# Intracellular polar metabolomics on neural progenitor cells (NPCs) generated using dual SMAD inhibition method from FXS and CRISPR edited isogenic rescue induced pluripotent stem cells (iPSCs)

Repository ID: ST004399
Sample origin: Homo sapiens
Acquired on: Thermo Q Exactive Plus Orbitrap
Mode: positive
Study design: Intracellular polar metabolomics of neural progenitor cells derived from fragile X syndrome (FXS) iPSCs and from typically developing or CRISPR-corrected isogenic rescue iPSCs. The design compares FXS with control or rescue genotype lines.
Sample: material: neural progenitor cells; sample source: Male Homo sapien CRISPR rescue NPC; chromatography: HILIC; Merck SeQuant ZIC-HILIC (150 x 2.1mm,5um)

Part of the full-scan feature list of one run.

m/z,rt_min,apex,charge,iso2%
268.116,12.24,7.1e4,-,-
123.051,12.24,5.0e4,-,-
325.160,12.24,4.7e4,-,-
358.233,12.24,4.4e4,-,-
209.128,12.24,3.9e4,-,-
163.144,12.24,3.8e4,-,-
201.972,12.24,3.2e4,-,-
201.160,12.24,2.9e4,-,-
156.149,12.27,4.5e4,-,-
198.076,12.27,3.9e4,-,-
126.066,12.29,5.1e4,-,-
148.108,12.29,4.9e4,-,-
134.071,12.29,3.7e4,-,-
177.957,12.29,3.3e4,-,-
106.099,12.32,4.3e4,-,-
122.096,12.32,4.1e4,-,-
185.165,12.34,5.2e4,-,-
166.134,12.34,4.2e4,-,-
204.123,12.34,3.8e4,-,-
118.083,12.36,6.8e4,-,-
123.060,12.39,6.0e4,-,-
150.091,12.39,5.2e4,-,-
122.086,12.39,5.1e4,-,-
101.060,12.39,4.7e4,-,-
118.092,12.39,3.9e4,-,-
164.107,12.39,3.7e4,-,-
128.090,12.39,3.7e4,-,-
89.073,12.39,3.2e4,-,-
617.947,12.41,6.7e4,-,-
198.112,12.41,4.7e4,-,-
285.200,12.41,4.7e4,-,-
154.050,12.41,4.6e4,-,-
203.102,12.41,4.2e4,-,-
210.133,12.41,4.1e4,-,-
170.117,12.41,3.8e4,-,-
268.119,12.44,9.1e4,-,-
212.105,12.44,6.4e4,-,-
136.067,12.44,5.6e4,-,-
166.064,12.46,6.3e4,-,-
142.106,12.46,5.5e4,-,-
87.044,12.46,4.6e4,-,-
117.139,12.46,4.5e4,-,-
133.079,12.46,4.5e4,-,-
183.076,12.46,3.8e4,-,-
191.102,12.48,1.1e5,-,-
425.139,12.48,6.1e4,-,-
150.055,12.48,5.1e4,-,-
280.186,12.48,4.7e4,-,-
240.142,12.48,4.3e4,-,-
128.082,12.48,3.1e4,-,-
194.045,12.51,3.2e5,-,-
258.060,12.51,3.2e5,-,-
212.055,12.51,2.4e5,-,-
222.116,12.51,1.7e5,-,-
166.050,12.51,5.8e4,-,-
272.185,12.51,5.2e4,-,-
383.217,12.51,5.0e4,-,-
222.039,12.51,4.4e4,-,-
443.150,12.51,4.4e4,-,-
128.107,12.51,4.0e4,-,-
246.181,12.53,3.5e5,-,-
665.128,12.53,3.3e5,1,-
360.032,12.53,1.6e5,-,-
240.050,12.53,1.4e5,-,-
366.040,12.53,7.7e4,-,-
555.146,12.53,4.9e4,-,-
192.138,12.53,4.9e4,-,-
385.072,12.53,4.7e4,-,-
401.050,12.53,4.4e4,-,-
400.243,12.53,4.0e4,-,-
442.022,12.56,5.7e4,-,-
172.112,12.56,4.5e4,-,-
117.066,12.56,4.0e4,-,-
150.027,12.56,3.9e4,-,-
122.085,12.58,5.7e4,-,-
123.060,12.58,5.5e4,-,-
136.067,12.58,4.8e4,-,-
192.098,12.58,4.3e4,-,-
171.138,12.58,3.4e4,-,-
123.079,12.58,3.1e4,-,-
127.087,12.61,4.5e5,-,-
118.082,12.61,1.2e5,-,-
192.102,12.61,8.4e4,-,-
212.103,12.61,7.2e4,-,-
136.056,12.61,5.3e4,-,-
211.144,12.61,5.3e4,-,-
178.086,12.61,4.7e4,-,-
118.092,12.61,4.3e4,-,-
340.267,12.61,4.1e4,-,-
81.070,12.61,3.9e4,-,-
100.040,12.61,3.7e4,-,-
232.082,12.61,3.0e4,-,-
158.117,12.63,4.3e4,-,-
228.123,12.63,4.1e4,-,-
226.107,12.65,3.9e4,-,-
174.112,12.68,3.5e4,-,-
118.082,12.70,7.7e4,-,-
83.086,12.70,4.6e4,-,-
91.055,12.73,1.0e5,-,-
75.094,12.73,5.4e4,-,-
160.116,12.73,3.3e4,-,-
89.073,12.73,3.1e4,-,-
400.243,12.73,2.8e4,-,-
130.123,12.75,4.5e4,-,-
185.165,12.75,4.3e4,-,-
74.099,12.77,5.9e4,-,-
296.045,12.77,3.4e4,-,-
87.056,12.80,5.2e4,-,-
145.049,12.80,4.5e4,-,-
206.081,12.80,3.7e4,-,-
146.137,12.80,3.5e4,-,-
300.983,12.82,3.9e4,-,-
134.071,12.82,3.2e4,-,-
88.079,12.85,5.1e4,-,-
201.972,12.85,3.3e4,-,-
110.073,12.85,3.0e4,-,-
172.112,12.87,4.9e4,-,-
207.017,12.87,4.1e4,-,-
109.101,12.87,4.0e4,-,-
319.923,12.87,3.9e4,-,-
300.891,12.89,6.7e4,-,-
172.169,12.89,4.5e4,-,-
101.116,12.89,4.5e4,-,-
414.876,12.89,3.9e4,-,-
259.956,12.89,3.9e4,-,-
193.002,12.89,3.6e4,-,-
156.149,12.92,4.1e4,-,-
184.097,12.92,3.7e4,-,-
175.125,12.94,1.2e5,-,-
118.082,12.94,8.0e4,-,-
133.101,12.94,5.3e4,-,-
123.059,12.94,5.2e4,-,-
128.107,12.94,5.0e4,-,-
190.097,12.94,4.3e4,-,-
282.119,12.94,4.1e4,-,-
115.050,12.94,4.0e4,-,-
174.076,12.94,3.6e4,-,-
219.109,12.97,2.3e5,-,-
148.108,12.97,4.8e4,-,-
277.061,12.97,4.1e4,-,-
216.087,12.97,3.6e4,-,-
223.107,12.97,3.2e4,-,-
158.092,12.99,2.8e5,-,-
176.116,12.99,2.5e5,-,-
197.101,12.99,9.3e4,-,-
168.102,12.99,5.4e4,-,-
280.186,12.99,5.1e4,-,-
324.216,12.99,4.6e4,-,-
163.144,12.99,3.5e4,-,-
120.081,13.02,5.3e4,-,-
123.060,13.02,5.3e4,-,-
157.108,13.02,5.0e4,-,-
292.186,13.02,4.8e4,-,-
365.206,13.02,3.9e4,-,-
128.082,13.02,3.2e4,-,-
150.095,13.02,2.9e4,-,-
107.070,13.02,2.9e4,-,-
118.082,13.04,1.0e5,-,-
247.176,13.04,9.9e4,-,-
178.086,13.04,4.4e4,-,-
706.224,13.04,4.2e4,-,-
394.884,13.06,6.0e4,-,-
150.102,13.06,3.2e4,-,-
137.107,13.09,5.1e4,-,-
377.926,13.11,3.4e4,-,-
174.149,13.11,3.1e4,-,-
88.079,13.14,5.2e4,-,-
212.105,13.14,5.1e4,-,-
122.086,13.14,4.3e4,-,-
529.971,13.14,3.6e4,-,-
617.946,13.16,7.8e4,-,-
174.160,13.16,5.1e4,-,-
210.133,13.16,5.0e4,-,-
192.065,13.16,4.6e4,-,-
206.067,13.16,4.4e4,-,-
210.124,13.16,4.4e4,-,-
75.094,13.16,3.9e4,-,-
319.923,13.16,3.5e4,-,-
268.186,13.16,3.1e4,-,-
131.101,13.16,3.0e4,-,-
152.082,13.18,4.5e4,-,-
196.097,13.18,4.0e4,-,-
161.071,13.18,3.6e4,-,-
142.105,13.21,5.3e4,-,-
146.137,13.21,4.8e4,-,-
124.112,13.21,3.6e4,-,-
300.983,13.21,3.3e4,-,-
127.087,13.23,4.2e5,-,-
268.092,13.23,7.0e4,-,-
240.142,13.23,3.7e4,-,-
91.055,13.26,9.6e4,-,-
216.087,13.26,4.5e4,-,-
206.081,13.26,3.9e4,-,-
150.027,13.26,3.9e4,-,-
193.122,13.26,3.7e4,-,-
254.939,13.26,3.7e4,-,-
198.076,13.26,3.6e4,-,-
266.123,13.26,3.3e4,-,-
275.934,13.26,3.3e4,-,-
147.084,13.26,3.0e4,-,-
